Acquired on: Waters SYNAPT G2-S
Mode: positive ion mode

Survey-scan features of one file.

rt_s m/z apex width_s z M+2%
31 497.233 9.5e2 60 - -
38 209.166 7.9e2 33 - -
51 417.031 9.3e2 28 - -
60 294.206 8.4e2 28 - -
60 664.447 7.9e2 24 - -
71 663.450 1.4e6 13 1 -
71 721.503 1.0e6 13 1 10
71 701.406 1.8e5 17 1 -
71 327.077 1.8e5 13 - -
71 680.477 7.9e4 17 - -
71 685.431 4.5e4 13 - -
71 750.518 4.1e4 13 - -
71 439.201 1.8e4 17 - -
75 430.242 4.1e5 12 - -
75 251.046 2.0e4 13 - -
75 459.302 1.4e4 12 - -
75 165.048 1.2e4 21 - -
75 476.299 9.5e3 13 - -
75 173.081 7.8e3 21 - -
75 283.263 2.9e3 36 - -
80 567.326 6.4e4 22 - -
80 523.300 4.0e4 14 - -
80 474.266 3.8e4 14 - -
80 295.101 3.2e4 17 - -
80 614.480 2.6e4 14 - -
80 216.123 2.5e4 17 - -
80 485.353 2.1e4 14 - -
80 533.342 1.9e4 22 - -
80 577.368 1.8e4 22 - -
80 468.386 1.4e4 17 - -
80 445.291 1.2e4 29 - -
80 441.319 9.3e3 26 - -
80 133.064 6.3e3 21 - -
80 195.123 2.6e3 24 - -
80 118.066 2.0e3 26 - -
84 767.487 3.6e4 17 - -
84 753.472 3.2e4 21 - -
84 723.461 3.0e4 21 - -
84 699.404 2.7e4 17 - -
84 644.491 2.4e4 17 - -
84 679.434 2.2e4 21 - -
84 600.465 1.5e4 22 - -
84 621.393 1.5e4 22 - -
84 768.535 5.0e3 29 - -
89 681.489 4.0e4 12 - -
89 550.625 1.1e4 21 1 -
89 693.455 4.8e3 17 - -
92 133.076 3.4e5 17 - -
92 769.541 7.7e4 12 - -
92 725.515 6.4e4 17 - -
92 360.361 3.0e4 17 1 -
92 689.486 2.5e4 17 - -
92 746.445 2.1e4 17 - -
92 754.442 1.0e4 21 - -
92 131.060 5.2e3 17 - -
96 813.567 4.5e4 17 - -
96 777.538 2.7e4 16 - -
96 798.467 1.0e4 17 - -
96 407.164 7.6e3 12 - -
96 451.190 5.4e3 17 - -
96 796.521 5.3e3 50 - -
96 334.337 2.0e3 29 - -
96 212.237 1.9e3 50 - -
101 583.268 1.5e4 13 - -
101 562.339 1.4e4 13 - -
101 627.294 1.3e4 17 1 -
101 539.242 1.2e4 13 - -
101 606.366 1.2e4 17 1 -
101 518.312 9.0e3 13 - -
101 495.217 7.6e3 26 - -
101 349.162 6.5e3 21 - -
101 474.289 4.2e3 22 - -
105 258.279 3.7e4 29 - -
105 699.401 2.8e4 17 - -
105 445.285 2.1e4 17 - -
105 715.346 1.9e4 12 - -
105 694.417 1.8e4 17 1 -
105 759.372 1.8e4 12 1 -
105 738.445 1.7e4 12 - -
105 671.320 1.1e4 17 1 -
105 650.392 1.1e4 17 1 -
105 803.398 1.0e4 12 - -
105 555.272 4.0e3 12 - -
109 608.381 2.9e5 22 - -
109 409.181 2.7e5 13 1 -
109 652.407 2.6e5 13 - -
109 696.433 2.1e5 13 - -
109 365.156 1.9e5 13 - -
109 849.440 1.3e5 17 - -
109 321.130 9.8e4 13 - -
109 230.247 8.2e4 17 - -
109 327.200 8.0e4 13 - -
109 133.086 6.4e4 13 - -
109 177.112 4.1e4 17 - -
109 283.174 3.3e4 17 - -
109 489.312 1.7e4 17 - -
109 577.363 1.5e4 17 - -
109 621.387 9.8e3 17 - -
109 239.148 9.7e3 34 - -
109 847.424 7.7e3 17 - -
109 826.496 5.6e3 29 - -
109 702.392 4.4e3 13 - -
113 277.104 4.1e4 17 - -
113 217.104 1.2e4 21 - -
113 209.154 8.4e3 17 - -
113 233.078 7.1e3 24 - -
118 750.557 1.0e3 20 - -
122 226.144 8.0e2 29 - -
125 783.141 9.2e2 131 - -
125 283.048 8.2e2 32 - -
130 802.523 1.1e3 29 - -
130 342.016 8.6e2 62 - -
130 191.056 7.9e2 32 - -
133 416.224 1.2e3 29 - -
133 369.382 9.3e2 220 - -
133 231.252 8.4e2 53 - -
138 282.050 1.1e3 237 - -
138 460.275 9.3e2 29 - -
138 689.194 9.0e2 54 - -
138 251.047 8.6e2 119 - -
138 324.200 8.3e2 53 - -
142 697.435 3.4e3 32 1 -
142 835.585 1.4e3 42 2 -
142 591.357 1.2e3 53 - -
142 657.368 1.0e3 41 - -
142 457.268 1.0e3 61 - -
142 503.105 9.8e2 178 - -
142 381.197 8.7e2 42 - -
147 805.414 7.6e3 41 1 -
147 828.512 4.6e3 32 1 14
147 785.489 2.5e3 25 - -
147 511.322 1.3e3 49 - -
147 513.227 1.1e3 46 - -
147 195.185 1.1e3 163 - -
147 671.323 9.1e2 64 - -
150 849.441 6.1e3 45 - -
150 533.338 1.5e3 49 2 -
150 259.114 1.5e3 29 - -
150 425.176 1.2e3 37 - -
150 469.202 1.1e3 44 - -
150 543.799 1.1e3 32 - -
150 444.202 1.0e3 62 - -
150 510.239 1.0e3 69 - -
150 293.099 9.5e2 17 - -
150 430.262 9.2e2 20 - -
150 368.226 8.5e2 41 - -
150 139.123 8.4e2 69 - -
150 477.763 8.3e2 57 - -
150 437.275 8.2e2 24 - -
150 701.386 7.7e2 24 - -
154 363.140 2.6e3 37 - -
154 275.088 1.8e3 20 - -
154 532.254 1.2e3 34 - -
154 381.150 1.1e3 53 - -
154 554.265 9.3e2 29 - -
154 480.798 7.7e2 44 2 -
159 319.114 1.0e4 37 1 -
159 555.350 1.6e3 29 2 -
159 488.229 1.2e3 29 - -
159 565.814 1.1e3 24 - -
159 303.141 1.1e3 32 - -
159 786.599 9.6e2 45 - -
159 326.965 9.3e2 114 - -
159 263.148 9.2e2 37 - -
159 598.291 9.1e2 33 - -
159 587.828 8.9e2 20 - -
159 511.825 8.8e2 29 - -
159 521.788 8.6e2 32 2 -
159 268.262 8.5e2 24 - -
159 428.257 8.0e2 29 - -
159 170.137 8.0e2 81 - -
159 455.747 7.7e2 24 - -
162 341.017 2.4e3 211 - -
162 318.130 1.7e3 32 - -
162 337.125 1.4e3 37 - -
167 289.141 1.0e3 244 - -
167 280.174 9.0e2 69 - -
167 242.284 8.0e2 253 - -
171 357.012 1.3e3 188 - -
171 538.160 1.2e3 86 - -
171 219.187 9.4e2 249 - -
175 804.244 1.3e3 78 - -
175 710.203 1.1e3 91 1 -
175 741.464 1.1e3 20 - -
175 210.184 1.1e3 73 - -
179 727.223 1.7e3 147 - -
179 139.915 1.5e3 69 - -
179 149.074 1.4e3 20 - -
179 537.166 1.3e3 42 - -
179 708.126 1.1e3 130 - -
182 727.230 1.3e3 54 - -
182 837.225 9.6e2 37 - -
187 413.263 9.9e2 89 - -
191 751.227 2.5e3 108 - -
191 416.034 1.1e3 110 - -
191 331.204 9.3e2 20 - -
191 357.064 7.6e2 24 - -
196 707.133 1.6e3 57 - -
196 209.201 1.4e3 171 - -
199 195.157 1.1e3 135 - -
